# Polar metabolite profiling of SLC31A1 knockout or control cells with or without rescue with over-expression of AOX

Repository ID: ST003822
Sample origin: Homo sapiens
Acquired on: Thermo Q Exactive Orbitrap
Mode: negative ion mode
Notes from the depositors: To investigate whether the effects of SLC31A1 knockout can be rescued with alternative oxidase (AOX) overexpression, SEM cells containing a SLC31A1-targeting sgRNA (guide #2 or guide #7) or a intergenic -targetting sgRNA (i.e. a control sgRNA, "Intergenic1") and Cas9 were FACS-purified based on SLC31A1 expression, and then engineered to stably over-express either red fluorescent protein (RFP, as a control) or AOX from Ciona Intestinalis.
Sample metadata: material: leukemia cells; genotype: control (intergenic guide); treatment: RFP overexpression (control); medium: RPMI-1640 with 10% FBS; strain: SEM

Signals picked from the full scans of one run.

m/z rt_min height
563.051 7.89 9.4e4
380.092 7.89 9.3e4
135.022 7.92 7.1e5
155.000 7.92 7.1e5
213.982 7.92 4.6e5
189.041 7.92 3.7e5
103.031 7.92 2.4e5
357.069 7.92 2.0e5
331.088 7.92 1.4e5
229.997 7.92 1.4e5
230.987 7.92 1.1e5
448.080 7.92 9.6e4
320.999 7.94 1.6e6
329.073 7.94 1.6e6
338.078 7.94 4.8e5
197.808 7.94 4.7e5
195.811 7.94 4.0e5
361.078 7.94 3.3e5
229.977 7.94 2.9e5
351.056 7.94 2.5e5
333.084 7.94 1.5e5
276.988 7.94 1.4e5
368.090 7.94 1.3e5
313.024 7.96 1.1e6
459.046 7.96 3.0e5
431.053 7.96 1.5e5
391.002 7.96 1.1e5
321.046 7.97 9.2e5
249.043 7.97 5.4e5
295.013 7.97 3.1e5
318.986 7.97 1.7e5
350.976 7.97 1.3e5
292.068 7.97 1.3e5
139.023 7.99 4.2e5
192.989 7.99 2.9e5
250.029 7.99 1.6e5
244.023 7.99 1.5e5
578.950 7.99 1.5e5
273.073 7.99 1.5e5
469.031 7.99 1.4e5
287.040 7.99 1.4e5
403.557 7.99 1.3e5
312.050 7.99 1.2e5
154.999 8.02 6.4e5
343.052 8.02 3.9e5
291.084 8.02 3.4e5
315.057 8.02 3.0e5
246.023 8.02 2.8e5
330.021 8.02 2.2e5
223.046 8.02 1.9e5
315.034 8.02 1.9e5
283.067 8.02 1.7e5
392.092 8.02 1.6e5
220.984 8.02 1.5e5
312.066 8.02 1.4e5
417.067 8.02 1.4e5
321.064 8.02 1.1e5
145.005 8.04 1.6e6
149.046 8.04 7.3e5
189.004 8.04 3.6e5
72.993 8.04 3.5e5
305.016 8.04 3.4e5
311.052 8.04 2.9e5
331.029 8.04 2.6e5
234.062 8.04 1.8e5
375.999 8.04 1.7e5
311.063 8.06 1.3e6
249.025 8.07 1.3e6
365.054 8.07 1.0e6
134.989 8.07 5.0e5
196.986 8.07 5.0e5
216.994 8.07 4.8e5
152.996 8.07 3.7e5
364.058 8.07 3.2e5
384.051 8.07 3.0e5
351.094 8.07 2.5e5
371.047 8.07 1.9e5
316.037 8.07 1.6e5
395.084 8.07 1.5e5
304.068 8.07 1.4e5
349.016 8.07 1.3e5
214.997 8.09 1.3e6
130.015 8.09 8.4e5
85.030 8.09 7.4e5
210.983 8.09 6.6e5
228.010 8.09 4.2e5
202.973 8.09 4.0e5
86.001 8.09 4.0e5
405.067 8.09 2.7e5
292.068 8.09 2.1e5
401.056 8.09 1.8e5
392.037 8.09 1.6e5
393.069 8.09 1.5e5
391.065 8.09 1.2e5
383.048 8.11 1.4e6
317.033 8.12 6.6e5
323.043 8.12 3.5e5
299.022 8.12 3.4e5
313.018 8.12 3.1e5
124.988 8.12 3.0e5
405.029 8.12 2.5e5
88.040 8.12 2.5e5
325.079 8.12 1.9e5
283.046 8.12 1.9e5
347.062 8.12 1.7e5
379.033 8.12 1.6e5
280.984 8.12 1.4e5
244.023 8.12 1.4e5
391.033 8.14 1.1e6
362.042 8.14 5.6e5
288.041 8.14 4.0e5
345.028 8.14 2.9e5
323.079 8.14 1.0e5
192.023 8.14 1.3e6
145.025 8.14 1.1e6
145.026 8.14 9.5e5
235.046 8.14 9.5e5
140.983 8.14 7.5e5
135.025 8.14 7.4e5
373.079 8.14 7.4e5
174.041 8.14 6.3e5
364.041 8.14 4.3e5
285.026 8.14 3.0e5
390.036 8.14 2.8e5
395.065 8.14 1.7e5
319.032 8.14 1.6e5
239.003 8.14 1.4e5
352.057 8.14 1.4e5
427.075 8.14 1.4e5
379.070 8.14 1.4e5
344.031 8.14 1.4e5
322.049 8.14 1.3e5
350.976 8.14 1.3e5
363.075 8.14 1.3e5
305.033 8.14 1.3e5
298.026 8.14 1.2e5
262.057 8.14 1.2e5
286.057 8.14 1.1e5
145.033 8.17 8.0e5
189.041 8.17 2.6e5
267.072 8.17 1.9e5
367.089 8.17 1.5e5
222.992 8.17 1.4e5
246.058 8.17 1.1e5
318.052 8.17 1.1e5
297.023 8.17 1.1e5
200.020 8.19 2.2e5
351.075 8.19 1.5e5
227.021 8.19 8.7e4
469.084 8.19 8.6e4
409.044 8.19 8.2e4
253.057 8.21 3.0e5
363.094 8.22 2.2e5
374.082 8.22 1.8e5
320.064 8.22 1.3e5
134.046 8.22 1.0e5
321.028 8.22 9.6e4
381.069 8.22 8.6e4
406.071 8.22 8.1e4
266.999 8.22 8.1e4
323.009 8.22 7.8e4
318.036 8.22 7.6e4
393.049 8.22 6.8e4
332.032 8.22 6.7e4
563.950 8.24 8.3e4
144.965 8.24 5.0e5
353.054 8.24 3.7e5
174.013 8.24 2.5e5
351.038 8.24 2.4e5
381.049 8.24 2.3e5
166.015 8.24 2.0e5
249.043 8.24 1.8e5
515.090 8.24 1.7e5
291.052 8.24 1.4e5
292.068 8.24 1.3e5
361.042 8.24 1.1e5
358.016 8.24 1.1e5
381.030 8.24 1.0e5
220.984 8.24 1.0e5
407.063 8.24 9.7e4
236.050 8.24 8.6e4
359.024 8.24 8.6e4
546.959 8.24 8.5e4
286.028 8.24 6.9e4
375.076 8.26 7.4e4
144.968 8.27 1.1e6
305.052 8.27 9.8e5
139.985 8.27 6.3e5
349.040 8.27 2.6e5
141.019 8.27 2.5e5
179.020 8.27 2.4e5
233.031 8.27 1.9e5
120.999 8.27 1.9e5
142.015 8.27 1.8e5
279.072 8.27 1.6e5
162.969 8.27 1.5e5
303.050 8.27 1.0e5
246.034 8.27 9.7e4
350.055 8.27 8.3e4
353.008 8.27 8.2e4
